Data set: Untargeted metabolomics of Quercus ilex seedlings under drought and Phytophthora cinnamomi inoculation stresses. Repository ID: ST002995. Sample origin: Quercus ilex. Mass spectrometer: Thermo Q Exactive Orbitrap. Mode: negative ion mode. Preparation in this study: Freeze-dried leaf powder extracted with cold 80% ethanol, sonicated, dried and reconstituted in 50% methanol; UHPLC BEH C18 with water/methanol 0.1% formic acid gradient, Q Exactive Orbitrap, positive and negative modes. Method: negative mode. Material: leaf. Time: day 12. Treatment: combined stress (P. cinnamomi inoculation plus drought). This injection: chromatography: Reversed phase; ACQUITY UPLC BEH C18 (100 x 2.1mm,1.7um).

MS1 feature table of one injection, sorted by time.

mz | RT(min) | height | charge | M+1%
617.068 | 3.45 | 2.1e6 | 2 | 69
881.194 | 3.46 | 6.0e6 | 1 | 51
204.030 | 3.46 | 9.6e5 | 1 | 15
584.125 | 3.46 | 3.1e6 | - | -
411.130 | 3.46 | 1.9e6 | 1 | 20
433.099 | 3.46 | 1.4e6 | 1 | 20
174.956 | 3.46 | 1.4e6 | - | -
164.957 | 3.47 | 3.2e6 | - | -
1039.215 | 3.47 | 1.2e6 | 1 | 53
467.120 | 3.47 | 9.5e5 | 1 | 22
216.928 | 3.47 | 7.8e5 | - | -
113.989 | 3.47 | 5.9e6 | - | -
78.959 | 3.47 | 2.8e6 | - | -
620.073 | 3.47 | 7.6e5 | 2 | 62
235.926 | 3.48 | 2.1e6 | - | -
584.626 | 3.48 | 2.0e6 | 2 | 45
754.092 | 3.48 | 1.5e6 | 2 | 80
506.114 | 3.48 | 9.3e5 | 2 | 55
241.892 | 3.48 | 8.3e5 | - | -
211.061 | 3.48 | 1.1e6 | - | -
519.103 | 3.48 | 9.1e5 | 1 | 23
100.934 | 3.49 | 1.6e6 | - | -
112.982 | 3.50 | 1.7e6 | - | -
663.136 | 3.50 | 1.3e6 | 2 | 89
353.088 | 3.50 | 2.5e6 | 1 | 20
593.130 | 3.51 | 7.9e6 | 1 | 28
419.098 | 3.52 | 1.9e6 | - | -
78.959 | 3.52 | 2.6e6 | - | -
366.083 | 3.53 | 8.3e5 | 1 | 22
279.108 | 3.53 | 3.3e6 | 1 | 15
576.126 | 3.55 | 3.9e6 | 2 | 53
78.959 | 3.56 | 2.4e6 | - | -
113.989 | 3.57 | 5.3e6 | - | -
100.934 | 3.57 | 1.8e6 | - | -
465.104 | 3.57 | 1.6e6 | - | -
723.156 | 3.57 | 8.6e5 | 1 | 35
100.933 | 3.58 | 1.7e6 | - | -
125.024 | 3.58 | 1.7e6 | - | -
183.030 | 3.58 | 1.5e6 | - | -
599.116 | 3.59 | 2.1e6 | 1 | 41
676.053 | 3.59 | 8.8e5 | - | -
577.098 | 3.60 | 1.7e6 | - | -
646.126 | 3.60 | 1.3e6 | 1 | 25
580.144 | 3.60 | 3.1e6 | 1 | 13
577.088 | 3.60 | 1.6e6 | - | -
203.056 | 3.60 | 1.2e6 | 1 | 11
664.070 | 3.61 | 1.4e6 | 2 | 63
575.119 | 3.61 | 3.3e6 | - | -
441.082 | 3.64 | 1.4e6 | 1 | 25
963.175 | 3.64 | 7.9e5 | 1 | 57
433.077 | 3.64 | 2.5e6 | 1 | 18
463.088 | 3.64 | 2.0e6 | 1 | 23
327.051 | 3.64 | 1.4e6 | 1 | 23
561.065 | 3.64 | 1.1e6 | - | -
591.114 | 3.64 | 9.4e5 | - | -
531.054 | 3.64 | 8.3e5 | 1 | 31
751.152 | 3.64 | 8.0e5 | 1 | 41
479.083 | 3.65 | 1.6e6 | 1 | 23
437.109 | 3.65 | 1.4e6 | 1 | 23
109.029 | 3.65 | 1.6e6 | 1 | 8
509.093 | 3.65 | 1.5e6 | 1 | 25
483.078 | 3.65 | 7.6e5 | 1 | 28
169.014 | 3.66 | 5.6e6 | 1 | 9
116.928 | 3.66 | 5.6e6 | - | -
203.083 | 3.66 | 3.3e6 | 1 | 13
125.024 | 3.66 | 1.9e6 | - | -
112.982 | 3.66 | 1.7e6 | - | -
271.070 | 3.66 | 9.7e5 | 1 | 18
514.038 | 3.66 | 5.4e6 | 2 | 46
113.989 | 3.66 | 5.2e6 | - | -
745.140 | 3.67 | 3.0e6 | 1 | 37
89.024 | 3.67 | 1.3e6 | - | -
323.134 | 3.67 | 1.1e6 | 1 | 14
746.094 | 3.67 | 5.6e6 | 2 | 73
754.091 | 3.67 | 1.1e6 | 2 | 83
881.193 | 3.68 | 3.8e6 | 1 | 47
343.103 | 3.68 | 1.4e6 | 1 | 17
181.051 | 3.68 | 2.2e6 | - | -
100.933 | 3.68 | 2.0e6 | - | -
615.108 | 3.69 | 1.0e6 | 1 | 40
497.130 | 3.69 | 8.1e5 | 1 | 31
429.104 | 3.70 | 2.4e6 | 1 | 19
173.009 | 3.70 | 7.5e5 | - | -
419.119 | 3.70 | 2.2e6 | 1 | 20
383.098 | 3.70 | 1.2e6 | 1 | 21
116.928 | 3.71 | 5.2e6 | - | -
652.133 | 3.71 | 2.0e6 | 2 | 79
645.122 | 3.71 | 3.6e6 | - | -
617.049 | 3.71 | 9.1e5 | 2 | 50
137.024 | 3.73 | 8.3e6 | 1 | 8
100.933 | 3.73 | 1.8e6 | - | -
313.056 | 3.73 | 1.1e6 | 1 | 15
695.071 | 3.74 | 1.4e6 | 1 | 43
691.128 | 3.74 | 3.9e6 | 1 | 40
89.024 | 3.74 | 1.4e6 | - | -
613.112 | 3.75 | 3.6e6 | 1 | 34
892.141 | 3.76 | 1.1e6 | 2 | 102
707.161 | 3.77 | 1.9e6 | 1 | 38
451.124 | 3.77 | 1.8e6 | 1 | 23
384.987 | 3.77 | 1.6e6 | 1 | 21
